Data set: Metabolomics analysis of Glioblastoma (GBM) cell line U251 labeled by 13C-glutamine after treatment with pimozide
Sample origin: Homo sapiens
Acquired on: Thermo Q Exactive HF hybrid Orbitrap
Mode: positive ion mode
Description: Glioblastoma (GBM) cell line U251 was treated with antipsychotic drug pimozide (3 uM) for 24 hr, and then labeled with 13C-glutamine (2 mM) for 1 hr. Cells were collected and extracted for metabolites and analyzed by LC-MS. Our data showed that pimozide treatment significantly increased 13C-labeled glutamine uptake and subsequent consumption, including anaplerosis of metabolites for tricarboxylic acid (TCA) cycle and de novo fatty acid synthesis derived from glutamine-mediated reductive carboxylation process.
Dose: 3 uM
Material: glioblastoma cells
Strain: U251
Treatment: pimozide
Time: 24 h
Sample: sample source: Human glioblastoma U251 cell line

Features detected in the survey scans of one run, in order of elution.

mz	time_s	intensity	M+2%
126.066	312	3.5e5	-
283.115	312	2.1e5	-
267.097	312	3.1e5	-
287.089	313	1.8e5	-
267.120	313	1.5e5	-
173.985	314	4.2e5	-
269.136	314	2.1e5	-
124.076	315	2.7e5	-
122.096	315	1.1e6	-
432.281	316	1.7e5	-
138.091	316	6.5e5	-
137.065	317	2.1e5	-
174.058	317	2.5e5	-
192.069	317	3.1e5	-
197.001	319	5.0e5	-
302.195	319	2.0e5	-
350.120	319	2.1e5	-
526.314	320	4.5e5	-
245.185	321	2.2e5	-
524.298	321	1.1e6	-
137.046	321	3.3e5	-
189.073	323	2.4e5	-
498.283	323	3.0e5	-
605.309	323	1.9e5	-
168.065	324	2.6e5	-
601.333	324	1.9e5	-
623.317	324	1.9e5	-
186.076	324	4.4e5	-
496.268	324	2.4e5	-
583.322	324	1.9e5	-
603.293	324	1.7e5	-
206.084	324	3.0e5	-
152.093	324	2.1e5	-
621.301	325	1.7e5	-
599.318	325	2.6e5	-
581.308	325	2.5e5	-
263.096	325	1.2e6	4
262.164	325	4.7e5	-
146.117	325	2.1e5	-
215.139	325	1.6e5	-
124.087	326	8.2e5	-
199.180	326	1.8e5	-
298.114	326	8.4e5	-
267.107	326	2.7e5	-
164.056	326	2.3e5	-
166.072	327	1.0e6	-
220.081	327	1.9e5	-
314.091	328	1.8e5	-
267.145	329	1.1e6	-
88.112	330	6.5e5	-
247.166	331	2.2e5	-
160.133	333	5.2e5	-
146.980	333	2.6e5	-
664.115	333	8.0e5	-
137.059	333	3.2e5	-
137.065	333	9.4e5	-
149.046	334	2.8e5	-
150.038	334	2.4e5	-
131.016	335	1.5e5	-
100.112	335	4.6e5	-
246.123	336	8.2e5	-
210.110	336	1.5e5	-
287.089	336	2.7e5	-
332.561	337	9.1e5	-
385.183	337	2.4e5	-
343.172	337	1.8e5	-
267.120	337	2.1e5	-
229.154	337	2.0e5	-
299.089	337	1.6e5	-
345.130	337	1.6e5	-
144.081	337	7.4e5	-
161.107	337	2.1e5	-
231.170	338	1.9e5	-
197.078	338	1.5e5	-
341.156	338	2.4e5	-
361.125	338	2.2e5	-
359.167	338	2.1e5	-
133.076	339	3.4e5	-
297.130	339	1.6e5	-
160.042	340	1.5e5	-
271.115	341	6.3e5	-
311.146	341	2.2e5	-
255.120	341	2.4e5	-
316.113	341	5.5e5	-
259.103	342	1.9e5	-
313.162	342	1.7e5	-
197.053	342	1.6e5	-
270.091	343	2.8e5	-
327.141	343	2.5e5	-
120.102	343	2.7e5	-
292.073	344	4.2e5	-
199.180	344	3.2e5	-
248.149	344	5.3e5	-
148.060	344	3.7e5	-
190.071	344	1.0e6	-
285.130	344	3.7e5	-
403.194	344	2.6e5	-
415.193	344	1.6e5	-
228.027	344	2.6e5	-
139.050	344	2.2e5	-
172.060	344	2.1e5	-
171.149	344	5.0e5	-
130.050	344	8.2e5	-
329.156	344	5.2e5	-
345.151	344	4.9e5	-
357.151	344	2.5e5	19
419.192	344	1.7e5	-
283.115	345	2.8e5	-
211.069	345	9.8e5	-
158.117	345	9.1e5	-
60.056	345	1.9e5	-
217.118	346	2.7e5	-
144.982	346	5.5e5	-
74.096	346	5.6e5	-
222.112	346	3.8e5	-
158.154	347	9.8e5	-
227.042	347	1.8e5	-
160.108	347	6.0e5	-
472.252	348	5.5e5	-
540.279	348	1.8e5	-
355.149	348	1.6e5	-
563.285	348	1.5e5	-
558.288	348	2.8e5	-
501.251	348	1.9e5	-
636.319	348	1.5e5	-
189.087	348	6.3e5	-
102.046	348	2.2e5	-
268.104	348	3.9e5	-
602.316	348	1.9e5	-
152.057	348	7.7e5	-
426.210	348	5.9e5	-
414.209	348	5.4e5	-
562.282	348	3.7e5	-
428.224	348	3.3e5	-
528.279	348	3.0e5	-
354.165	348	2.5e5	-
119.073	348	2.0e5	-
210.050	348	6.4e5	-
331.164	348	3.4e5	-
77.039	348	2.0e5	-
280.026	348	2.0e5	-
218.128	349	5.8e5	-
105.070	349	1.8e5	-
188.068	349	1.1e6	-
204.042	349	5.4e5	-
132.052	349	2.7e5	-
107.049	349	1.2e6	-
91.054	349	6.5e5	-
130.159	349	5.2e5	-
546.290	349	3.5e5	-
93.070	349	3.5e5	-
167.106	349	2.9e5	-
470.236	349	2.4e5	-
121.064	349	1.8e5	-
118.065	349	7.9e5	-
488.247	349	7.4e5	-
500.246	349	6.5e5	-
273.048	349	5.6e5	-
306.059	349	4.8e5	-
400.170	349	4.7e5	-
484.251	349	4.0e5	-
257.074	349	3.8e5	-
290.085	349	3.5e5	-
502.263	349	3.5e5	-
121.078	349	3.3e5	-
122.087	349	3.2e5	-
574.284	349	2.7e5	-
576.299	349	2.1e5	-
620.324	349	1.9e5	-
482.237	349	1.9e5	-
353.205	349	1.8e5	-
61.162	349	1.7e5	-
174.077	349	2.8e5	-
544.274	349	2.1e5	-
473.257	349	1.8e5	-
432.279	349	1.7e5	-
440.225	349	2.5e5	-
410.215	349	2.3e5	-
176.139	349	1.7e5	-
300.201	349	1.6e5	-
560.304	349	1.6e5	-
203.183	350	4.0e5	-
69.045	350	4.0e5	-
514.263	350	2.2e5	-
489.252	350	1.9e5	-
454.240	350	1.7e5	-
188.128	350	2.1e5	-
486.268	350	2.0e5	-
438.210	350	1.8e5	-
237.087	350	4.3e5	-
217.118	351	2.8e5	-
209.092	351	1.1e6	-
181.108	351	2.6e5	-
192.066	351	2.1e5	-
229.154	352	2.1e5	-
345.151	352	3.0e5	-
361.125	352	2.0e5	-
403.194	352	2.0e5	-
359.167	352	1.5e5	-
354.211	352	2.3e5	-
366.211	352	1.8e5	-
280.175	352	1.8e5	-
287.089	352	1.7e5	-
350.216	352	1.5e5	-
285.130	352	2.1e5	-
269.136	352	1.6e5	-
271.115	353	3.5e5	-
329.156	353	3.1e5	-
292.175	353	2.3e5	-
338.216	353	1.7e5	-
354.133	353	1.5e5	-
241.154	353	5.8e5	-
230.121	353	2.2e5	-
219.079	353	2.4e5	-
233.095	354	2.0e5	-
406.243	354	3.2e5	-
422.237	354	2.0e5	-
319.222	354	1.5e5	-
466.264	354	7.5e5	-
221.092	354	6.9e5	-
178.086	354	4.4e5	-
540.301	354	3.8e5	-
267.058	354	3.3e5	-
404.227	354	2.5e5	-
602.337	354	2.3e5	-
484.274	354	2.0e5	-
496.273	354	1.7e5	-
510.290	355	2.8e5	-
526.321	355	1.7e5	-
554.314	355	1.6e5	-
410.237	355	2.7e5	-
279.159	355	2.0e5	-
318.190	355	2.6e5	-
203.081	355	2.0e5	-
283.032	355	1.8e5	-
176.066	355	2.5e5	-
229.103	355	2.0e5	-
408.222	355	1.9e5	-
121.101	355	1.6e5	-
243.980	355	1.5e5	-
130.065	355	7.6e5	-
144.102	355	4.8e5	-
522.289	355	1.9e5	-
398.237	355	1.7e5	-
380.227	355	7.5e5	-
586.342	355	2.5e5	-
176.073	355	1.7e5	-
332.206	355	1.6e5	-
154.084	356	4.8e5	-
480.279	356	3.1e5	-
541.303	356	1.6e5	-
362.216	356	2.7e5	-
506.295	356	2.0e5	-
478.263	356	1.8e5	-
246.042	356	1.5e5	-
130.086	356	3.3e5	-
192.069	356	3.1e5	-
426.232	356	1.9e5	-
227.127	356	1.7e5	-
454.264	356	8.8e5	-
512.306	356	4.4e5	-
199.063	356	3.7e5	-
524.306	356	3.7e5	-
436.253	356	3.7e5	-
568.331	356	2.5e5	-
542.317	356	2.4e5	-
598.342	356	1.8e5	-
584.325	356	1.7e5	-
166.073	356	1.6e5	-
314.268	356	1.5e5	-
448.253	356	2.7e5	-
614.334	356	1.7e5	-
467.266	356	2.0e5	-
528.301	357	6.4e5	-
494.295	357	3.1e5	-
412.253	357	1.8e5	-
378.211	357	1.8e5	-
468.279	357	4.1e5	-
217.154	357	2.6e5	-
332.561	357	2.4e5	-
414.233	357	1.6e5	-
396.221	357	1.6e5	-
462.269	357	1.6e5	-
420.258	357	2.5e5	-
776.414	357	1.7e5	-
364.232	357	1.5e5	-
452.284	358	2.1e5	-
215.139	358	4.5e5	-
776.915	358	1.5e5	-
361.125	358	1.5e5	-
329.156	359	2.5e5	-
345.151	359	2.2e5	-
285.130	359	1.6e5	-
271.115	360	2.5e5	-
527.258	360	1.6e5	-
170.060	360	1.5e5	-
169.069	360	1.7e5	-
207.103	360	3.3e5	-
146.060	360	8.0e5	-
144.081	360	3.9e5	-
453.221	360	1.7e5	-
511.263	360	1.5e5	-
159.091	360	9.6e5	-
409.186	360	8.7e5	-
227.079	360	7.2e5	-
112.050	360	5.7e5	-
132.081	360	3.1e5	-
365.228	360	1.5e5	-
258.108	361	6.2e5	-
146.980	361	1.6e5	-
244.056	361	1.5e5	-
140.068	361	4.5e5	-
249.061	361	3.0e5	-
160.075	361	2.0e5	-
119.083	361	4.2e5	-
495.296	362	1.6e5	-
106.189	362	1.7e5	-
584.326	362	1.7e5	-
484.274	362	1.7e5	-
148.770	362	1.7e5	-
149.023	362	1.8e5	-
101.071	363	9.5e5	-
87.093	363	1.9e5	-
189.087	363	2.7e5	-
154.084	363	1.8e5	-
422.237	363	1.7e5	-
353.191	363	7.1e5	-
568.330	363	2.7e5	-
542.316	363	2.7e5	-
176.065	363	2.3e5	-
478.263	363	2.1e5	-
408.222	363	1.9e5	-
374.216	363	1.8e5	-
522.289	363	1.8e5	-
396.221	363	1.6e5	-
424.253	363	1.6e5	-
246.042	363	1.5e5	-
554.314	363	1.5e5	-
273.048	363	8.0e5	-
257.074	363	6.6e5	-
528.301	363	5.2e5	-
512.306	363	4.7e5	-
366.186	363	4.1e5	-
524.306	363	4.1e5	-
540.301	363	3.8e5	-
436.253	363	3.6e5	-
494.296	363	3.2e5	-
376.232	363	3.2e5	-
510.290	363	3.0e5	-
602.336	363	2.5e5	-
451.269	363	2.4e5	-
580.330	363	1.8e5	-
614.335	363	1.7e5	-
508.310	363	1.7e5	-
429.366	363	1.5e5	-
69.070	363	1.2e6	-
350.192	363	4.0e5	-
462.268	363	1.8e5	-
506.294	364	1.9e5	-
529.302	364	1.8e5	-
404.227	364	2.4e5	-
332.206	364	2.1e5	-
378.211	364	1.6e5	-
480.279	364	2.5e5	-
467.265	364	2.3e5	-
160.042	364	3.1e5	-
586.341	364	2.5e5	-
394.243	365	4.0e5	-
448.253	365	2.4e5	-
598.341	365	2.1e5	-
454.264	365	9.3e5	-
466.264	365	7.3e5	-
450.269	365	5.0e5	-
468.279	365	4.4e5	-
513.306	365	1.6e5	-
420.258	365	3.0e5	-
319.222	365	1.5e5	-
392.227	365	7.7e5	-
241.079	365	7.0e5	-
455.265	365	2.9e5	-
257.053	365	2.8e5	-
526.321	365	1.7e5	-
348.200	365	1.7e5	-
426.232	365	1.6e5	-
412.253	365	1.5e5	-
464.284	365	1.5e5	-
438.269	365	7.5e5	-
406.243	365	3.2e5	-
452.283	365	2.2e5	-
378.247	365	1.7e5	-
364.232	365	1.6e5	-
260.053	366	6.7e5	-
465.168	366	2.5e5	-
139.050	366	1.2e6	-
186.076	366	4.1e5	-
403.193	366	1.5e5	-
222.097	366	9.7e5	-
230.186	367	6.4e5	16
329.156	367	2.6e5	-
361.125	367	1.7e5	-
